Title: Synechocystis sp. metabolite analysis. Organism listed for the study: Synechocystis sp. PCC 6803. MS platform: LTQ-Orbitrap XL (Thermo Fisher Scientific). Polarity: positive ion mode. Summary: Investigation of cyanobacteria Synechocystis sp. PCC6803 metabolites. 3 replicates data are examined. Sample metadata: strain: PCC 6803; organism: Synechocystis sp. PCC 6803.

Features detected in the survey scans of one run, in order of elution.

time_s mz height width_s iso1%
820 183.9746 3.6e4 15 -
820 240.9248 3.5e4 13 -
820 860.4059 3.4e4 15 -
822 333.1113 7.1e4 15 -
822 444.0739 6.8e4 36 -
822 214.1186 4.4e4 31 -
822 498.1278 4.0e4 11 -
822 587.3037 3.8e4 45 -
825 422.0755 2.1e5 23 13
825 250.0797 1.6e5 15 -
825 457.1117 1.3e5 33 17
825 245.1130 1.0e5 13 -
825 444.0575 8.0e4 13 -
825 440.0860 3.9e4 18 -
825 235.1866 3.8e4 38 -
825 810.9534 3.4e4 26 -
825 1362.2637 3.3e4 65 -
828 459.1582 2.3e5 18 15
828 457.1862 1.6e5 13 -
828 425.1764 1.2e5 23 -
828 418.2117 9.8e4 10 -
828 447.1583 8.3e4 23 -
828 459.1989 7.6e4 15 -
828 230.1107 7.4e4 18 -
828 673.1625 7.1e4 21 -
828 686.2004 5.8e4 21 -
828 858.2719 5.8e4 15 -
828 673.1461 4.7e4 15 -
828 162.0761 4.6e4 13 -
828 974.4492 4.3e4 18 -
828 617.1409 3.5e4 12 -
830 939.3433 1.2e5 10 56
830 629.1823 9.8e4 12 -
830 479.1680 9.4e4 15 -
830 786.2501 9.1e4 12 -
830 808.2320 8.9e4 12 35
830 229.0880 8.4e4 21 -
830 651.1641 8.3e4 18 -
830 249.0691 6.7e4 12 -
830 654.2650 6.1e4 10 -
830 655.6898 6.0e4 10 -
830 676.2472 4.8e4 18 -
830 880.2529 4.6e4 10 -
830 906.2089 4.5e4 10 -
830 252.0707 4.3e4 15 -
830 552.1362 4.2e4 12 -
830 1330.7848 3.9e4 18 116
830 481.1801 3.4e4 12 -
830 902.2357 3.3e4 12 -
833 557.1610 2.2e5 15 18
833 1039.5036 1.8e5 12 106
833 230.1059 1.5e5 18 -
833 230.0857 1.3e5 18 -
833 579.1429 1.2e5 15 -
833 497.1398 1.2e5 12 -
833 830.2139 1.0e5 12 -
833 1050.4949 9.7e4 12 80
833 595.7105 7.9e4 10 -
833 541.1455 7.8e4 10 -
833 253.0750 6.9e4 18 -
833 230.1146 6.7e4 15 -
833 198.1237 6.5e4 18 -
833 459.1678 6.4e4 12 -
833 457.1683 6.4e4 15 -
833 1067.4578 5.9e4 10 -
833 155.0382 5.8e4 18 -
833 230.1208 5.8e4 12 -
833 884.2267 4.5e4 10 -
833 278.0803 3.7e4 26 -
833 677.1199 3.7e4 15 -
833 246.0905 3.6e4 18 -
835 732.2367 2.3e5 15 29
835 935.9501 1.9e5 24 96
835 601.1249 1.6e5 21 -
835 350.0544 1.6e5 23 -
835 1190.7441 1.2e5 15 74
835 525.1299 8.3e4 15 -
835 1352.7665 7.6e4 21 76
835 622.1889 6.3e4 21 -
835 479.1504 5.0e4 21 -
835 973.9476 4.6e4 18 -
835 699.1021 4.6e4 15 -
835 857.2699 4.5e4 26 -
835 481.1492 4.3e4 12 -
835 623.1071 4.2e4 15 -
837 342.0469 2.1e5 21 -
837 372.0364 1.7e5 26 -
837 363.1072 1.1e5 13 -
837 319.1168 8.2e4 18 -
837 385.0890 4.7e4 10 -
837 946.9414 4.7e4 24 74
837 205.1182 3.9e4 18 -
837 721.0837 3.4e4 15 -
837 1164.4962 3.4e4 20 65
837 488.1608 3.3e4 15 -
840 460.1667 6.7e4 13 -
840 394.0183 6.4e4 26 -
840 860.3509 6.0e4 15 -
840 491.9953 5.6e4 24 -
840 220.1054 5.2e4 15 -
